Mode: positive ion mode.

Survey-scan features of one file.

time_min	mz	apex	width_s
0.33	146.939	5.3e0	5
0.34	126.958	5.1e0	7
0.34	195.904	4.1e0	3
0.35	163.942	7.1e0	4
0.38	143.958	2.3e1	4
0.38	106.996	3.0e0	6
0.39	102.010	5.9e0	4
0.41	163.093	2.0e0	4
0.42	139.025	5.1e0	3
0.42	128.029	4.1e0	3
0.43	146.930	3.0e0	4
0.44	109.960	2.0e0	5
0.45	114.970	1.5e1	10
0.45	107.951	5.5e0	8
0.47	143.963	2.6e1	9
0.47	156.970	8.9e0	5
0.48	130.012	7.1e0	5
0.50	114.078	5.1e0	8
0.51	101.965	4.8e0	7
0.52	159.960	1.2e1	4
0.52	158.004	8.5e0	6
0.52	100.934	2.0e0	3
0.53	453.781	7.8e0	5
0.53	126.961	7.1e0	4
0.53	171.991	4.1e0	7
0.55	118.946	1.3e1	11
0.55	154.972	6.1e0	3
0.55	139.029	6.1e0	4
0.55	157.036	2.0e0	5
0.56	258.890	1.2e1	7
0.56	135.944	1.1e1	5
0.57	112.956	1.0e1	6
0.57	115.964	6.1e0	6
0.58	223.069	4.1e0	4
0.60	186.958	3.9e1	16
0.62	281.059	6.1e0	4
0.62	147.947	3.0e0	3
0.63	149.956	8.1e0	4
0.63	140.959	4.5e0	4
0.63	303.889	9.1e0	4
0.63	195.913	8.9e0	7
0.63	107.958	8.1e0	4
0.64	117.938	2.0e1	5
0.64	171.150	4.1e0	3
0.66	143.961	3.4e1	13
0.70	123.044	3.3e1	3
0.70	152.037	2.8e1	4
0.70	216.912	1.6e1	3
0.70	102.027	9.8e0	3
0.70	110.320	6.1e0	4
0.71	557.856	4.0e1	4
0.71	498.909	2.4e1	4
0.71	704.781	1.7e1	3
0.71	477.790	6.1e0	3
0.72	226.993	3.6e1	4
0.72	442.879	3.2e1	3
0.72	149.956	3.1e1	3
0.72	105.006	2.6e1	4
0.72	117.944	2.3e1	4
0.72	156.016	2.0e1	4
0.72	124.044	9.1e0	3
0.73	267.934	1.8e1	4
0.73	203.922	1.6e1	5
0.74	105.964	1.7e1	3
0.74	244.949	1.6e1	4
0.79	1312.408	3.7e1	3
0.86	118.090	2.9e1	4
0.86	314.986	1.3e1	3
0.88	127.041	2.9e1	4
0.88	130.967	1.6e1	5
0.88	764.917	1.1e1	3
0.92	102.057	1.8e1	6
0.94	161.094	3.9e1	6
0.94	696.728	3.0e1	2
0.94	128.038	2.6e1	4
0.94	1228.374	2.4e1	4
0.94	115.044	2.2e1	5
0.94	709.243	1.2e1	6
0.94	106.053	1.2e1	5
0.95	414.048	3.4e1	4
0.95	477.168	1.9e1	4
0.96	777.134	3.3e1	4
0.96	204.088	2.5e1	5
0.96	577.098	3.9e1	3
0.96	525.662	1.7e1	3
0.97	134.046	3.9e1	7
0.97	805.168	2.3e1	4
1.00	881.106	1.2e1	3
1.00	258.108	1.0e1	3
1.01	322.973	2.7e1	3
1.01	519.003	1.8e1	4
1.01	841.068	1.0e1	2
1.02	141.960	1.6e1	4
1.02	591.974	5.1e0	4
1.03	368.002	2.2e1	4
1.03	369.906	1.1e1	5
1.03	102.062	1.1e1	4
1.03	130.972	1.0e1	4
1.04	138.053	1.2e1	6
1.05	394.978	1.0e1	4
